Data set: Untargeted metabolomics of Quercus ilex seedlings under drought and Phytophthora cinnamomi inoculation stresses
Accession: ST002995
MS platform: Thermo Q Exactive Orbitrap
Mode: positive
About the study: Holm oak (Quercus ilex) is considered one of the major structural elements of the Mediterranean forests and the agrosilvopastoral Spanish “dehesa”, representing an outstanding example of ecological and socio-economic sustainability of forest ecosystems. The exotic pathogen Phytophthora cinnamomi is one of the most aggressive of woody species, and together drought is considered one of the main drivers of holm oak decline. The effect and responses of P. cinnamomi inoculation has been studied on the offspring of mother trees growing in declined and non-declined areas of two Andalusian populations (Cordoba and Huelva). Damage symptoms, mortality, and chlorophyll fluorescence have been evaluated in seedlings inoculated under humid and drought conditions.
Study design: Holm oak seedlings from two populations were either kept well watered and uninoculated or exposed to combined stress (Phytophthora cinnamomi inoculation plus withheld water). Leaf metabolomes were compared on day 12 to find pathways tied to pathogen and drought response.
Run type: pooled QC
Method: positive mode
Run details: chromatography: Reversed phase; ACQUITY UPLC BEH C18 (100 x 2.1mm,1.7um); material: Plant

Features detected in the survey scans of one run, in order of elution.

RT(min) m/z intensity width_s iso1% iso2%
6.09 531.2399 1.2e6 6 - -
6.09 487.1938 1.2e6 7 - -
6.09 539.2270 1.0e6 6 - -
6.11 137.1322 4.0e6 3 - -
6.11 249.1116 2.8e6 3 - -
6.11 579.2198 2.1e6 8 36 -
6.12 581.2346 5.1e6 6 31 -
6.12 401.2864 3.8e6 5 20 -
6.12 595.2346 3.8e6 5 32 -
6.12 170.1535 2.8e6 3 - -
6.12 188.1641 2.2e6 3 - -
6.12 789.1856 1.4e6 4 - -
6.12 590.2794 1.3e6 4 - -
6.12 390.2476 1.1e6 3 - -
6.13 191.1425 6.9e6 4 13 -
6.13 385.1460 4.4e6 3 - -
6.13 137.0958 3.2e6 5 - -
6.13 129.0542 2.5e6 8 - -
6.13 151.1114 2.4e6 11 - -
6.13 395.2034 2.4e6 4 - -
6.13 255.0896 1.9e6 5 - -
6.13 575.2671 1.5e6 6 - -
6.13 265.1043 1.4e6 3 - -
6.13 505.2033 1.3e6 3 - -
6.13 149.1321 1.2e6 5 - -
6.15 169.1218 7.6e6 4 - -
6.15 413.2134 2.5e6 4 - -
6.15 208.0541 2.5e6 3 - -
6.15 271.0622 1.5e6 4 - -
6.15 452.8504 1.3e6 3 - -
6.15 429.2088 1.3e6 7 - -
6.15 237.1480 1.1e6 4 - -
6.15 293.0355 9.4e5 3 - -
6.15 284.0698 8.9e5 3 - -
6.15 321.0401 8.8e5 3 - -
6.16 229.0805 8.9e6 3 - -
6.16 407.1731 8.2e6 3 17 -
6.16 81.0696 6.9e6 4 - -
6.16 95.0852 6.3e6 5 - -
6.16 285.0414 5.9e6 5 13 -
6.16 422.1374 5.6e6 3 - -
6.16 109.0645 4.3e6 5 - -
6.16 423.1454 4.2e6 3 - -
6.16 119.0852 3.7e6 5 - -
6.16 93.0696 3.4e6 5 - -
6.16 230.1745 3.3e6 5 - -
6.16 591.2825 3.2e6 2 - -
6.16 199.1324 3.0e6 3 - -
6.16 223.0725 2.7e6 3 - -
6.16 469.1846 2.7e6 3 - -
6.16 261.1455 2.6e6 3 - -
6.16 253.0914 2.3e6 3 - -
6.16 302.0806 1.9e6 4 - -
6.16 107.0488 1.9e6 4 - -
6.16 529.3886 1.7e6 3 - -
6.16 191.1249 1.7e6 3 - -
6.16 91.0538 1.6e6 5 - -
6.16 367.1605 1.6e6 3 - -
6.16 777.3074 1.6e6 5 36 -
6.16 79.0538 1.5e6 3 - -
6.16 293.0855 1.4e6 3 - -
6.16 301.0953 1.4e6 3 - -
6.16 373.1824 1.4e6 5 - -
6.16 316.0598 1.3e6 5 - -
6.16 495.1828 1.3e6 3 - -
6.16 333.2048 1.2e6 2 - -
6.16 475.1773 1.2e6 4 - -
6.16 103.0539 1.2e6 4 - -
6.16 241.0363 1.2e6 3 - -
6.16 270.0542 1.2e6 3 - -
6.16 239.0359 1.2e6 3 - -
6.16 131.0853 1.2e6 3 - -
6.16 531.2192 1.1e6 3 - -
6.16 561.3234 1.0e6 4 - -
6.16 595.2134 9.6e5 3 - -
6.16 345.1536 9.3e5 5 - -
6.17 505.2242 6.2e6 4 20 27
6.17 221.1530 3.9e6 4 - -
6.17 657.2502 3.9e6 4 41 -
6.17 525.1567 2.7e6 3 - -
6.17 483.2425 2.3e6 3 - -
6.17 535.1774 2.2e6 3 - -
6.17 335.1329 1.3e6 3 - -
6.17 463.0859 1.1e6 3 - -
6.17 829.2868 1.0e6 3 - -
6.17 317.0284 9.0e5 3 - -
6.19 339.1407 8.7e6 3 14 -
6.19 209.0804 5.1e6 5 14 -
6.19 447.1827 3.7e6 4 - -
6.19 545.2556 3.3e6 4 21 -
6.19 191.1036 2.9e6 8 - -
6.19 459.2193 1.8e6 7 25 -
6.19 125.0958 1.6e6 7 - -
6.19 183.1376 1.4e6 4 - -
6.19 485.1983 1.2e6 5 - -
6.20 213.1117 8.0e6 3 14 -
6.20 195.1013 6.7e6 3 - -
6.20 265.1404 6.7e6 4 - -
6.20 227.1272 6.4e6 3 - -
6.20 311.1482 6.3e6 5 16 -
